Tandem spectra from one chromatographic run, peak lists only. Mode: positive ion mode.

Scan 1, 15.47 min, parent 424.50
n | m/e | int
1 | 119.0493 | 58
2 | 161.1328 | 50
3 | 215.1804 | 54
4 | 267.1209 | 71
5 | 293.1830 | 51
6 | 376.2601 | 394
7 | 377.2628 | 69
8 | 385.3065 | 97
9 | 409.1640 | 113
10 | 409.2835 | 127
11 | 411.2849 | 56
12 | 412.3008 | 55
13 | 414.2158 | 999
14 | 414.3060 | 48
15 | 415.2162 | 325
16 | 416.2145 | 166
17 | 419.2202 | 55
18 | 421.3198 | 125

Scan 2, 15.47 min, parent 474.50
n | m/e | int
1 | 341.0201 | 61
2 | 385.3162 | 41
3 | 429.3034 | 999
4 | 430.3077 | 408
5 | 431.3088 | 63
6 | 445.1231 | 54
7 | 447.3130 | 113
8 | 448.3146 | 46
9 | 464.2831 | 55
10 | 465.3231 | 120

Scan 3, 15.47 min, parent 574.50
n | m/e | int
1 | 297.1206 | 107
2 | 464.2797 | 999
3 | 465.2873 | 368
4 | 466.2857 | 152
5 | 482.2886 | 309
6 | 499.3226 | 128
7 | 551.1949 | 135
8 | 553.2512 | 190
9 | 554.2545 | 105
10 | 558.3318 | 110
11 | 563.1987 | 111
12 | 564.3438 | 116
13 | 567.1636 | 658
14 | 568.1621 | 338
15 | 569.1616 | 120
16 | 569.2002 | 374
17 | 569.2957 | 116
18 | 570.1942 | 175

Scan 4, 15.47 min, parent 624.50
n | m/e | int
1 | 221.0833 | 201
2 | 281.0496 | 204
3 | 299.1385 | 197
4 | 355.0677 | 667
5 | 356.0688 | 192
6 | 357.0656 | 254
7 | 579.2039 | 159
8 | 603.3453 | 165
9 | 610.1808 | 999
10 | 611.1797 | 630
11 | 612.1816 | 606
12 | 613.1768 | 183
13 | 615.1626 | 187
14 | 615.3555 | 173
15 | 616.1735 | 247
16 | 616.4578 | 257
17 | 617.4611 | 317
18 | 621.2117 | 398

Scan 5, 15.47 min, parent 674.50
n | m/e | int
1 | 329.1480 | 432
2 | 341.0140 | 521
3 | 355.0747 | 747
4 | 356.0783 | 339
5 | 429.0884 | 551
6 | 430.0853 | 439
7 | 443.3233 | 469
8 | 619.3856 | 350
9 | 621.2092 | 512
10 | 651.3660 | 915
11 | 652.3651 | 692
12 | 653.1245 | 390
13 | 653.1945 | 430
14 | 657.3392 | 999
15 | 658.4225 | 598
16 | 659.2779 | 696
17 | 662.3730 | 418
18 | 663.4426 | 362

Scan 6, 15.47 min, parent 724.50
n | m/e | int
1 | 184.0743 | 336
2 | 313.1583 | 350
3 | 358.3005 | 586
4 | 425.1530 | 302
5 | 457.1941 | 397
6 | 698.2249 | 357
7 | 701.5654 | 306
8 | 703.3708 | 594
9 | 704.5637 | 360
10 | 706.3990 | 451
11 | 707.4577 | 288
12 | 708.4340 | 482
13 | 709.3234 | 999
14 | 710.3177 | 310
15 | 713.2974 | 485
16 | 715.2667 | 310
17 | 715.3486 | 547
18 | 720.4084 | 353

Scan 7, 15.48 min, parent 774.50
n | m/e | int
1 | 376.2595 | 212
2 | 393.2881 | 105
3 | 398.2423 | 134
4 | 414.2161 | 999
5 | 415.2244 | 171
6 | 416.2137 | 97
7 | 655.1382 | 92
8 | 729.3212 | 122
9 | 752.4930 | 81
10 | 755.3864 | 138
11 | 758.2393 | 170
12 | 759.2482 | 156
13 | 760.2184 | 106
14 | 764.3679 | 178
15 | 765.3751 | 142
16 | 767.3972 | 132
17 | 768.5047 | 71
18 | 774.4924 | 110

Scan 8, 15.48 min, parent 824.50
n | m/e | int
1 | 281.0535 | 439
2 | 414.2129 | 634
3 | 416.2218 | 518
4 | 425.1418 | 999
5 | 763.9203 | 404
6 | 784.3542 | 409
7 | 787.0104 | 504
8 | 801.6213 | 414
9 | 804.9550 | 463
10 | 807.2729 | 599
11 | 808.3900 | 441
12 | 810.5018 | 608
13 | 811.4415 | 489
14 | 813.5031 | 394
15 | 816.5035 | 679
16 | 817.4611 | 676
17 | 819.4559 | 651
18 | 822.5593 | 399

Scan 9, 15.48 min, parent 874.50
n | m/e | int
1 | 120.0794 | 481
2 | 503.2776 | 651
3 | 569.2041 | 521
4 | 739.3840 | 473
5 | 808.3808 | 643
6 | 852.4343 | 893
7 | 855.3011 | 999
8 | 855.4471 | 667
9 | 856.4337 | 590
10 | 859.1915 | 487
11 | 860.9308 | 719
12 | 861.3961 | 847
13 | 865.1433 | 563
14 | 866.3792 | 516
15 | 866.4508 | 490
16 | 866.5751 | 666
17 | 871.4954 | 568
18 | 872.4110 | 646

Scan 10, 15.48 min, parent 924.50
n | m/e | int
1 | 416.2147 | 483
2 | 429.3008 | 999
3 | 634.4333 | 486
4 | 694.3682 | 545
5 | 698.3860 | 683
6 | 712.3494 | 555
7 | 876.9176 | 523
8 | 902.3096 | 490
9 | 903.5425 | 531
10 | 906.2507 | 982
11 | 908.4139 | 537
12 | 909.4129 | 489
13 | 909.4848 | 533
14 | 910.4112 | 577
15 | 915.8864 | 668
16 | 917.8449 | 847
17 | 920.4780 | 585
18 | 920.9617 | 536

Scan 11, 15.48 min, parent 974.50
n | m/e | int
1 | 120.0844 | 597
2 | 414.2206 | 674
3 | 416.2139 | 724
4 | 503.2791 | 653
5 | 504.2781 | 689
6 | 585.1740 | 989
7 | 702.3511 | 729
8 | 958.6166 | 999
9 | 960.4246 | 706
10 | 962.4741 | 606
11 | 962.8707 | 706
12 | 964.4797 | 954
13 | 965.4566 | 707
14 | 967.3104 | 710
15 | 967.5928 | 877
16 | 968.7905 | 831
17 | 969.5471 | 832
18 | 971.9219 | 612

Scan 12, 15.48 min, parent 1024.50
n | m/e | int
1 | 416.2179 | 999
2 | 503.2878 | 450
3 | 585.1641 | 500
4 | 702.3370 | 498
5 | 1002.5226 | 520
6 | 1005.1825 | 480
7 | 1005.5341 | 866
8 | 1007.5177 | 672
9 | 1007.7634 | 498
10 | 1009.4772 | 540
11 | 1010.0107 | 730
12 | 1011.9880 | 499
13 | 1012.3984 | 654
14 | 1012.7449 | 520
15 | 1015.6418 | 943
16 | 1018.8497 | 465
17 | 1020.4562 | 541
18 | 1021.8364 | 600

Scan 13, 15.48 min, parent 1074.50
n | m/e | int
1 | 398.2108 | 480
2 | 416.2124 | 999
3 | 585.1754 | 962
4 | 586.1837 | 441
5 | 702.3401 | 595
6 | 1043.3743 | 745
7 | 1050.2006 | 480
8 | 1050.3993 | 480
9 | 1051.5703 | 481
10 | 1053.5022 | 619
11 | 1054.2960 | 535
12 | 1055.5028 | 591
13 | 1058.5730 | 647
14 | 1060.4934 | 643
15 | 1063.9198 | 591
16 | 1065.5116 | 487
17 | 1066.5555 | 484
18 | 1072.4956 | 485

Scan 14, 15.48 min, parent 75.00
n | m/e | int
1 | 53.0023 | 125
2 | 53.0400 | 52
3 | 55.0531 | 44
4 | 57.0673 | 68
5 | 59.0494 | 999
6 | 60.0536 | 103
7 | 60.0811 | 65
8 | 61.0301 | 60
9 | 69.0447 | 227
10 | 70.0651 | 75
11 | 72.0773 | 90

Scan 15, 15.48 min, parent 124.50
n | m/e | int
1 | 58.0650 | 570
2 | 59.0507 | 264
3 | 59.0729 | 154
4 | 65.0388 | 212
5 | 72.0819 | 142
6 | 73.0651 | 230
7 | 77.0387 | 67
8 | 87.0492 | 76
9 | 91.0546 | 117
10 | 93.0553 | 58
11 | 107.0733 | 140
12 | 108.0803 | 96
13 | 114.0919 | 90
14 | 115.0514 | 76
15 | 118.0874 | 999
16 | 119.0892 | 120
17 | 121.0285 | 99
18 | 122.0966 | 99

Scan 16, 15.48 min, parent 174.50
n | m/e | int
1 | 59.0492 | 146
2 | 73.0662 | 246
3 | 89.0604 | 173
4 | 102.0912 | 131
5 | 112.8957 | 142
6 | 117.0634 | 161
7 | 131.0999 | 157
8 | 133.0655 | 154
9 | 135.0423 | 391
10 | 135.1051 | 231
11 | 143.0759 | 173
12 | 149.0246 | 586
13 | 152.1467 | 146
14 | 153.0821 | 131
15 | 156.0431 | 167
16 | 158.1540 | 999
17 | 163.0378 | 225
18 | 170.0969 | 194

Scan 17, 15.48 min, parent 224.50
n | m/e | int
1 | 73.0637 | 306
2 | 91.0530 | 168
3 | 93.0692 | 201
4 | 129.0683 | 228
5 | 149.0233 | 981
6 | 159.0652 | 267
7 | 165.0555 | 340
8 | 177.0533 | 174
9 | 177.1303 | 168
10 | 205.1587 | 815
11 | 207.1656 | 254
12 | 208.1650 | 193
13 | 214.2523 | 999
14 | 217.1070 | 218
15 | 219.1761 | 224
16 | 220.1819 | 199
17 | 221.1512 | 197
18 | 222.1119 | 215

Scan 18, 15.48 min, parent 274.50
n | m/e | int
1 | 121.0279 | 41
2 | 149.0235 | 999
3 | 150.0258 | 152
4 | 205.0865 | 69
5 | 256.3011 | 309
6 | 257.3026 | 84

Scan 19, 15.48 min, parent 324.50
n | m/e | int
1 | 59.0489 | 390
2 | 98.9842 | 358
3 | 112.8957 | 329
4 | 114.8927 | 180
5 | 173.1527 | 267
6 | 174.9927 | 264
7 | 250.9973 | 181
8 | 277.2105 | 260
9 | 279.2284 | 765
10 | 295.2255 | 232
11 | 297.1241 | 202
12 | 307.2449 | 942
13 | 308.2528 | 245
14 | 312.3214 | 999
15 | 313.3237 | 227
16 | 314.3434 | 865
17 | 315.3430 | 228
18 | 317.1167 | 209

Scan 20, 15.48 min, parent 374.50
n | m/e | int
1 | 85.0289 | 224
2 | 149.0243 | 54
3 | 197.1913 | 44
4 | 209.1293 | 56
5 | 268.2672 | 125
6 | 292.2027 | 82
7 | 293.1887 | 113
8 | 299.2243 | 148
9 | 302.1886 | 149
10 | 351.1952 | 45
11 | 353.2062 | 63
12 | 358.2965 | 999
13 | 359.3012 | 379
14 | 360.3028 | 69
15 | 370.2959 | 43
16 | 371.3138 | 66

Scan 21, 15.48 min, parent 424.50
n | m/e | int
1 | 119.0498 | 85
2 | 161.1321 | 53
3 | 215.1822 | 54
4 | 257.2260 | 51
5 | 267.1232 | 115
6 | 376.2628 | 480
7 | 377.2618 | 143
8 | 385.3098 | 77
9 | 409.1662 | 172
10 | 409.2858 | 123
11 | 410.1756 | 55
12 | 411.2930 | 69
13 | 412.2949 | 58
14 | 414.2178 | 999
15 | 415.2221 | 369
16 | 416.2178 | 173
17 | 417.2222 | 51
18 | 421.3160 | 206

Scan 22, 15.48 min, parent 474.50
n | m/e | int
1 | 341.0204 | 60
2 | 385.3129 | 74
3 | 429.3012 | 999
4 | 430.3055 | 359
5 | 431.3116 | 68
6 | 445.1230 | 69
7 | 447.3123 | 111
8 | 464.2815 | 71
9 | 465.3218 | 146

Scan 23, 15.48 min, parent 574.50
n | m/e | int
1 | 283.1726 | 117
2 | 464.2813 | 999
3 | 465.2868 | 371
4 | 466.2787 | 134
5 | 482.2883 | 266
6 | 483.2939 | 145
7 | 500.3032 | 117
8 | 517.3230 | 160
9 | 551.1921 | 234
10 | 553.2570 | 190
11 | 557.2907 | 143
12 | 559.3057 | 121
13 | 560.1987 | 150
14 | 563.3613 | 122
15 | 566.2405 | 145
16 | 567.1608 | 843
17 | 568.1557 | 400
18 | 569.1947 | 656

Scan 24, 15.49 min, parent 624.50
n | m/e | int
1 | 221.0819 | 154
2 | 355.0709 | 527
3 | 356.0667 | 221
4 | 357.0662 | 165
5 | 520.2512 | 160
6 | 541.2269 | 151
7 | 601.2905 | 141
8 | 609.3660 | 170
9 | 610.1783 | 999
10 | 611.1829 | 551
11 | 612.1822 | 469
12 | 613.1916 | 176
13 | 613.2955 | 169
14 | 615.1801 | 187
15 | 616.1692 | 140
16 | 616.4606 | 275
17 | 617.1777 | 150
18 | 621.2120 | 277

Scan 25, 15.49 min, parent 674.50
n | m/e | int
1 | 355.0858 | 458
2 | 429.0876 | 999
3 | 431.0880 | 455
4 | 443.3218 | 486
5 | 558.2010 | 447
6 | 651.2150 | 545
7 | 651.3895 | 826
8 | 652.3241 | 669
9 | 653.1302 | 577
10 | 653.2061 | 529
11 | 655.1274 | 545
12 | 657.3369 | 719
13 | 659.1644 | 452
14 | 659.2759 | 971
15 | 659.3596 | 501
16 | 664.1666 | 472
17 | 667.2429 | 440
18 | 668.1810 | 694

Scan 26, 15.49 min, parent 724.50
n | m/e | int
1 | 184.0730 | 410
2 | 313.1585 | 439
3 | 358.3010 | 999
4 | 409.1664 | 414
5 | 457.1988 | 635
6 | 701.3516 | 470
7 | 701.5619 | 543
8 | 702.5614 | 384
9 | 707.3362 | 512
10 | 709.3232 | 904
11 | 710.3253 | 531
12 | 710.4351 | 374
13 | 712.4630 | 428
14 | 713.0693 | 488
15 | 713.2919 | 518
16 | 715.3373 | 807
17 | 716.3682 | 457
18 | 719.3849 | 475

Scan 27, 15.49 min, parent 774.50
n | m/e | int
1 | 376.2600 | 199
2 | 393.2911 | 122
3 | 398.2469 | 202
4 | 409.1706 | 97
5 | 414.2153 | 999
6 | 415.2193 | 340
7 | 416.2105 | 96
8 | 729.0486 | 96
9 | 729.3121 | 237
10 | 758.2317 | 252
11 | 759.2355 | 155
12 | 760.2319 | 125
13 | 763.2539 | 91
14 | 764.3465 | 235
15 | 765.3478 | 167
16 | 767.3842 | 91
17 | 769.3126 | 167
18 | 770.4730 | 98

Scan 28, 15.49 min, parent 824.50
n | m/e | int
1 | 425.1345 | 999
2 | 472.5626 | 515
3 | 699.0562 | 606
4 | 800.4344 | 576
5 | 800.9799 | 599
6 | 802.4316 | 859
7 | 804.9732 | 456
8 | 805.4608 | 672
9 | 809.2375 | 601
10 | 810.0187 | 623
11 | 810.5215 | 578
12 | 811.4355 | 459
13 | 813.4991 | 579
14 | 814.3331 | 532
15 | 815.4953 | 795
16 | 817.5712 | 433
17 | 820.4250 | 703
18 | 822.4931 | 460

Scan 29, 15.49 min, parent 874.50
n | m/e | int
1 | 660.4728 | 472
2 | 675.4485 | 544
3 | 834.5057 | 551
4 | 854.1696 | 637
5 | 854.3553 | 507
6 | 854.4323 | 586
7 | 855.4460 | 740
8 | 855.5120 | 459
9 | 858.5658 | 514
10 | 859.4072 | 537
11 | 860.9514 | 974
12 | 861.2609 | 924
13 | 861.4315 | 720
14 | 862.9503 | 613
15 | 863.9598 | 999
16 | 867.4863 | 644
17 | 868.2269 | 614
18 | 870.3600 | 461

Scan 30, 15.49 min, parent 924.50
n | m/e | int
1 | 416.2091 | 854
2 | 429.3018 | 903
3 | 692.3859 | 684
4 | 694.3725 | 554
5 | 702.3310 | 624
6 | 782.2678 | 584
7 | 878.8774 | 568
8 | 900.6077 | 551
9 | 905.0489 | 944
10 | 906.2526 | 866
11 | 907.4346 | 553
12 | 908.1843 | 814
13 | 913.7238 | 579
14 | 915.9620 | 528
15 | 919.3734 | 530
16 | 919.5613 | 999
17 | 920.5220 | 585
18 | 922.4614 | 823

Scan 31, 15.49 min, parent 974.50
n | m/e | int
1 | 503.2731 | 999
2 | 504.2802 | 563
3 | 585.1732 | 722
4 | 586.1887 | 644
5 | 703.3424 | 558
6 | 951.4839 | 693
7 | 952.2812 | 594
8 | 953.8609 | 848
9 | 955.4636 | 647
10 | 956.5529 | 598
11 | 957.5082 | 728
12 | 961.4554 | 549
13 | 965.5420 | 754
14 | 966.5069 | 602
15 | 967.5960 | 552
16 | 969.5790 | 753
17 | 969.8853 | 600
18 | 971.3403 | 777

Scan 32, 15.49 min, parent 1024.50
n | m/e | int
1 | 288.1535 | 549
2 | 416.2093 | 999
3 | 569.2162 | 697
4 | 585.1752 | 859
5 | 702.3402 | 710
6 | 1002.5112 | 596
7 | 1005.2836 | 848
8 | 1005.5277 | 924
9 | 1008.1063 | 524
10 | 1008.5585 | 650
11 | 1015.1980 | 653
12 | 1015.7487 | 527
13 | 1016.4903 | 477
14 | 1018.2543 | 748
15 | 1018.4993 | 528
16 | 1020.0397 | 627
17 | 1021.3781 | 453
18 | 1021.6096 | 551

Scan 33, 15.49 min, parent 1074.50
n | m/e | int
1 | 416.2108 | 960
2 | 621.2236 | 610
3 | 1052.2153 | 617
4 | 1053.4198 | 587
5 | 1055.5361 | 674
6 | 1055.8391 | 644
7 | 1056.6809 | 616
8 | 1059.4767 | 877
9 | 1062.2994 | 999
10 | 1062.5743 | 911
11 | 1063.5774 | 588
12 | 1065.3481 | 763
13 | 1066.8934 | 528
14 | 1070.5367 | 999
15 | 1071.2041 | 588
16 | 1071.9243 | 529
17 | 1072.6154 | 650
18 | 1074.5045 | 562

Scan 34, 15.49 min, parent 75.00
n | m/e | int
1 | 51.0262 | 63
2 | 53.0013 | 200
3 | 58.0646 | 52
4 | 59.0011 | 85
5 | 59.0494 | 999
6 | 60.0504 | 61
7 | 60.0789 | 50
8 | 61.0274 | 138
9 | 69.0432 | 192
10 | 70.0625 | 41
11 | 72.0446 | 50
12 | 72.0808 | 125

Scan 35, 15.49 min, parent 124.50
n | m/e | int
1 | 56.0513 | 86
2 | 58.0648 | 649
3 | 59.0484 | 381
4 | 59.0708 | 155
5 | 65.0387 | 179
6 | 67.0540 | 80
7 | 72.0801 | 288
8 | 73.0638 | 175
9 | 77.0377 | 97
10 | 79.0523 | 83
11 | 108.0773 | 111
12 | 109.0835 | 80
13 | 114.0914 | 109
14 | 118.0861 | 999
15 | 119.0848 | 132
16 | 121.0298 | 262
17 | 121.0921 | 98
18 | 122.0957 | 174

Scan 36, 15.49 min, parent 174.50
n | m/e | int
1 | 55.0545 | 167
2 | 58.0656 | 175
3 | 73.0646 | 247
4 | 93.0661 | 217
5 | 107.0846 | 190
6 | 112.8991 | 184
7 | 117.0809 | 259
8 | 121.0304 | 168
9 | 133.0684 | 182
10 | 135.0452 | 551
11 | 135.1093 | 171
12 | 146.0946 | 208
13 | 149.0235 | 815
14 | 158.1550 | 999
15 | 159.0822 | 226
16 | 163.0429 | 234
17 | 163.1244 | 227
18 | 170.0963 | 298

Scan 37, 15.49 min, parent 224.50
n | m/e | int
1 | 69.0688 | 164
2 | 73.0654 | 158
3 | 77.0368 | 203
4 | 91.0537 | 209
5 | 93.0688 | 191
6 | 121.0286 | 161
7 | 129.0695 | 154
8 | 141.0040 | 162
9 | 149.0232 | 824
10 | 158.0257 | 164
11 | 159.0648 | 319
12 | 165.0564 | 394
13 | 205.1598 | 927
14 | 206.1647 | 163
15 | 214.2517 | 999
16 | 217.1107 | 193
17 | 220.1803 | 388
18 | 221.1848 | 163

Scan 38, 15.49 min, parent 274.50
n | m/e | int
1 | 57.0707 | 43
2 | 149.0236 | 999
3 | 150.0259 | 97
4 | 205.0855 | 86
5 | 256.3002 | 513
6 | 257.3035 | 117

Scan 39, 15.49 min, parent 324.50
n | m/e | int
1 | 59.0497 | 724
2 | 69.0709 | 196
3 | 95.0858 | 185
4 | 98.9854 | 478
5 | 112.8967 | 351
6 | 173.1535 | 280
7 | 277.2158 | 267
8 | 279.2328 | 555
9 | 280.2357 | 198
10 | 295.2289 | 257
11 | 297.2416 | 185
12 | 307.2478 | 886
13 | 308.2540 | 227
14 | 311.3009 | 246
15 | 312.3263 | 999
16 | 313.3301 | 370
17 | 314.3444 | 567
18 | 317.1165 | 229

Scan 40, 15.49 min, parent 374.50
n | m/e | int
1 | 85.0292 | 208
2 | 149.0243 | 54
3 | 197.1913 | 54
4 | 209.1288 | 47
5 | 268.2652 | 117
6 | 292.2039 | 87
7 | 293.1898 | 99
8 | 299.2244 | 158
9 | 302.1904 | 120
10 | 351.1920 | 42
11 | 353.2042 | 89
12 | 358.2964 | 999
13 | 359.3010 | 342
14 | 360.2987 | 63
15 | 370.3011 | 50

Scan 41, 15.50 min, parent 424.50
n | m/e | int
1 | 119.0489 | 41
2 | 267.1241 | 115
3 | 376.2627 | 344
4 | 377.2627 | 109
5 | 385.3136 | 49
6 | 409.1667 | 196
7 | 409.2818 | 95
8 | 412.2961 | 80
9 | 414.2174 | 999
10 | 415.2208 | 390
11 | 416.2154 | 197
12 | 418.2157 | 51
13 | 421.3161 | 151
14 | 422.3240 | 46

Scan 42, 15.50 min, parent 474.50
n | m/e | int
1 | 341.0174 | 66
2 | 385.3127 | 58
3 | 429.0954 | 42
4 | 429.3003 | 999
5 | 430.3042 | 319
6 | 431.3044 | 78
7 | 445.1180 | 59
8 | 447.3100 | 122
9 | 464.2831 | 65
10 | 465.3198 | 145
11 | 466.3214 | 43

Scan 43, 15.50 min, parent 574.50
n | m/e | int
1 | 464.2808 | 999
2 | 465.2852 | 306
3 | 466.2830 | 147
4 | 482.2917 | 193
5 | 499.3156 | 104
6 | 500.3042 | 138
7 | 517.3309 | 123
8 | 550.3844 | 103
9 | 551.1886 | 212
10 | 553.2608 | 206
11 | 554.2547 | 106
12 | 561.3589 | 125
13 | 564.3279 | 110
14 | 567.1598 | 881
15 | 568.1564 | 451
16 | 569.1976 | 550
17 | 570.1976 | 175
18 | 572.2889 | 104

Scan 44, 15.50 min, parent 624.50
n | m/e | int
1 | 221.0874 | 209
2 | 267.0024 | 161
3 | 299.1383 | 253
4 | 355.0714 | 583
5 | 357.0716 | 160
6 | 520.2534 | 191
7 | 610.1878 | 999
8 | 610.3973 | 175
9 | 611.1863 | 517
10 | 612.1866 | 533
11 | 613.1815 | 204
12 | 613.3318 | 213
13 | 615.2518 | 221
14 | 616.1688 | 251
15 | 616.4636 | 395
16 | 617.4691 | 258
17 | 621.2096 | 502
18 | 622.2139 | 306

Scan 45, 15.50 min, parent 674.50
n | m/e | int
1 | 355.0802 | 416
2 | 429.0949 | 686
3 | 541.2304 | 535
4 | 637.1512 | 506
5 | 651.3884 | 499
6 | 652.3479 | 999
7 | 653.1190 | 692
8 | 654.3835 | 794
9 | 655.4014 | 476
10 | 656.3828 | 475
11 | 657.3248 | 630
12 | 659.2682 | 681
13 | 659.3251 | 657
14 | 663.1905 | 362
15 | 663.3417 | 400
16 | 665.3192 | 399
17 | 668.2465 | 414
18 | 668.4345 | 427

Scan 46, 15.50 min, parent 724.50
n | m/e | int
1 | 184.0746 | 606
2 | 358.2941 | 743
3 | 425.1341 | 460
4 | 457.2005 | 542
5 | 701.2208 | 573
6 | 701.5541 | 639
7 | 702.4151 | 577
8 | 707.3280 | 480
9 | 708.4219 | 577
10 | 709.3135 | 868
11 | 710.3187 | 755
12 | 711.0829 | 532
13 | 711.3962 | 499
14 | 711.5203 | 419
15 | 712.4001 | 564
16 | 715.3321 | 999
17 | 717.2166 | 534
18 | 720.3806 | 695

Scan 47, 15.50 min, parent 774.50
n | m/e | int
1 | 376.2552 | 182
2 | 393.2867 | 164
3 | 398.2343 | 165
4 | 414.2118 | 999
5 | 415.2155 | 314
6 | 416.2158 | 117
7 | 425.1328 | 100
8 | 729.3000 | 94
9 | 730.3237 | 122
10 | 751.4380 | 102
11 | 756.4134 | 86
12 | 758.2205 | 124
13 | 759.2307 | 131
14 | 760.2284 | 100
15 | 764.3475 | 273
16 | 765.3423 | 118
17 | 769.3215 | 205
18 | 770.4852 | 83

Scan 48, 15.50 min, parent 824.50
n | m/e | int
1 | 355.0747 | 366
2 | 425.1414 | 999
3 | 427.1371 | 388
4 | 787.0284 | 493
5 | 788.9954 | 440
6 | 802.5241 | 443
7 | 802.9744 | 589
8 | 803.4650 | 495
9 | 804.4380 | 535
10 | 805.3741 | 622
11 | 805.4824 | 497
12 | 806.4034 | 622
13 | 809.5081 | 446
14 | 810.4341 | 375
15 | 810.5098 | 465
16 | 813.4814 | 639
17 | 815.4190 | 377
18 | 817.2560 | 392

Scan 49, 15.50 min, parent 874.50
n | m/e | int
1 | 503.2752 | 452
2 | 673.4599 | 568
3 | 851.4491 | 518
4 | 854.2463 | 445
5 | 854.5304 | 441
6 | 855.4478 | 645
7 | 857.4984 | 616
8 | 860.5947 | 869
9 | 861.4848 | 591
10 | 861.8305 | 443
11 | 862.3245 | 670
12 | 862.7082 | 521
13 | 862.9604 | 521
14 | 864.3450 | 542
15 | 865.3830 | 496
16 | 868.5265 | 999
17 | 870.5634 | 594
18 | 870.8254 | 445

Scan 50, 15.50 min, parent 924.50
n | m/e | int
1 | 429.2958 | 963
2 | 529.2318 | 551
3 | 694.3799 | 857
4 | 696.3439 | 782
5 | 712.3345 | 865
6 | 725.3453 | 548
7 | 770.3148 | 999
8 | 876.9247 | 629
9 | 900.5399 | 663
10 | 903.4273 | 696
11 | 906.2828 | 726
12 | 906.3962 | 555
13 | 912.6179 | 896
14 | 914.3472 | 557
15 | 916.5745 | 675
16 | 917.8302 | 759
17 | 920.8552 | 533
18 | 922.5258 | 588

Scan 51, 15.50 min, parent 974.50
n | m/e | int
1 | 414.2186 | 796
2 | 416.2157 | 571
3 | 503.2766 | 596
4 | 541.2352 | 487
5 | 585.1728 | 911
6 | 956.1245 | 497
7 | 963.5213 | 455
8 | 964.1262 | 516
9 | 964.5816 | 518
10 | 965.5355 | 974
11 | 967.5854 | 454
12 | 968.3043 | 499
13 | 968.5936 | 999
14 | 970.2811 | 541
15 | 970.3500 | 456
16 | 971.5157 | 586
17 | 971.6261 | 475
18 | 972.1264 | 518

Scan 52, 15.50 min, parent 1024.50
n | m/e | int
1 | 416.2143 | 627
2 | 585.1786 | 690
3 | 684.3172 | 726
4 | 702.3366 | 600
5 | 739.3830 | 513
6 | 973.5157 | 658
7 | 1005.4388 | 720
8 | 1007.5254 | 671
9 | 1011.5283 | 999
10 | 1012.8185 | 833
11 | 1013.3490 | 535
12 | 1016.1360 | 882
13 | 1016.4662 | 676
14 | 1018.8705 | 673
15 | 1019.1860 | 560
16 | 1019.5410 | 743
17 | 1020.5137 | 602
18 | 1022.6229 | 631

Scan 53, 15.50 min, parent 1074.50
n | m/e | int
1 | 416.2157 | 785
2 | 621.2096 | 504
3 | 702.3147 | 636
4 | 1051.5585 | 530
5 | 1053.7837 | 562
6 | 1054.5583 | 498
7 | 1055.5942 | 559
8 | 1057.3517 | 529
9 | 1057.7517 | 500
10 | 1060.4514 | 534
11 | 1061.5443 | 659
12 | 1061.8940 | 659
13 | 1062.4923 | 999
14 | 1064.5079 | 631
15 | 1066.4296 | 689
16 | 1067.6864 | 595
17 | 1070.0457 | 567
18 | 1071.3879 | 599

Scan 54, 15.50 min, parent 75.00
n | m/e | int
1 | 51.0239 | 51
2 | 53.0020 | 161
3 | 53.0405 | 56
4 | 55.0508 | 41
5 | 59.0488 | 999
6 | 60.0486 | 116
7 | 60.0794 | 64
8 | 61.0273 | 90
9 | 69.0439 | 174
10 | 70.0638 | 138
11 | 72.0802 | 89

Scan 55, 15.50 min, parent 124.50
n | m/e | int
1 | 55.0545 | 102
2 | 58.0281 | 99
3 | 58.0640 | 952
4 | 59.0488 | 308
5 | 59.0717 | 260
6 | 65.0373 | 239
7 | 72.0796 | 169
8 | 73.0623 | 162
9 | 77.0403 | 133
10 | 79.0513 | 126
11 | 91.0521 | 153
12 | 93.0558 | 187
13 | 108.0794 | 152
14 | 109.0110 | 117
15 | 114.0915 | 134
16 | 118.0864 | 999
17 | 121.0281 | 246
18 | 122.0923 | 214

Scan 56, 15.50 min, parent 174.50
n | m/e | int
1 | 73.0639 | 307
2 | 102.0907 | 217
3 | 105.0682 | 257
4 | 107.0452 | 198
5 | 115.0515 | 204
6 | 128.0557 | 290
7 | 132.0836 | 191
8 | 135.0412 | 623
9 | 135.1111 | 248
10 | 149.0219 | 910
11 | 149.1119 | 203
12 | 156.0820 | 216
13 | 158.0928 | 263
14 | 158.1537 | 999
15 | 162.0996 | 211
16 | 163.0389 | 449
17 | 170.0947 | 202
18 | 171.1451 | 241

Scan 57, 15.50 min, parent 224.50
n | m/e | int
1 | 55.0536 | 161
2 | 77.0370 | 185
3 | 91.0526 | 184
4 | 93.0699 | 228
5 | 95.0824 | 169
6 | 129.0673 | 187
7 | 135.0419 | 188
8 | 149.0221 | 930
9 | 165.0549 | 417
10 | 177.1247 | 169
11 | 205.1570 | 935
12 | 206.1609 | 208
13 | 207.1668 | 173
14 | 214.0921 | 197
15 | 214.2513 | 999
16 | 215.2527 | 161
17 | 217.1066 | 283
18 | 220.1817 | 301

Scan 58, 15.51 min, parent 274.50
n | m/e | int
1 | 57.0703 | 53
2 | 121.0289 | 48
3 | 144.1760 | 42
4 | 149.0246 | 999
5 | 150.0264 | 124
6 | 205.0868 | 72
7 | 256.3006 | 431
8 | 257.3011 | 103

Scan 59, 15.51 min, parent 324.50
n | m/e | int
1 | 59.0501 | 380
2 | 98.9849 | 270
3 | 112.8965 | 345
4 | 173.1538 | 279
5 | 174.9949 | 147
6 | 251.0049 | 148
7 | 269.1360 | 190
8 | 277.2218 | 185
9 | 279.2332 | 550
10 | 295.2293 | 228
11 | 306.2552 | 209
12 | 307.2499 | 999
13 | 308.2514 | 338
14 | 312.3255 | 994
15 | 313.3275 | 192
16 | 314.3434 | 653
17 | 317.1182 | 232
18 | 321.1381 | 189

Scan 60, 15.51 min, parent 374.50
n | m/e | int
1 | 85.0291 | 226
2 | 149.0238 | 47
3 | 197.1903 | 56
4 | 209.1272 | 41
5 | 268.2655 | 98
6 | 275.1760 | 42
7 | 292.2034 | 62
8 | 293.1878 | 95
9 | 299.2222 | 132
10 | 302.1891 | 130
11 | 353.2100 | 82
12 | 358.2968 | 999
13 | 359.2999 | 354
14 | 360.3046 | 58
15 | 370.2951 | 58
16 | 371.3135 | 55

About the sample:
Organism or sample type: Homo sapiens
Instrument: TripleTOF 5600+
Clinical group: NASH with hepatocellular carcinoma
Method: SWATH positive mode
Material: serum
Study: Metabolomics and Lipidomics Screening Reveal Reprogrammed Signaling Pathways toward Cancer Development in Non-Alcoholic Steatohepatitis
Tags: NASH, HCC, Cancer, Metabolomics
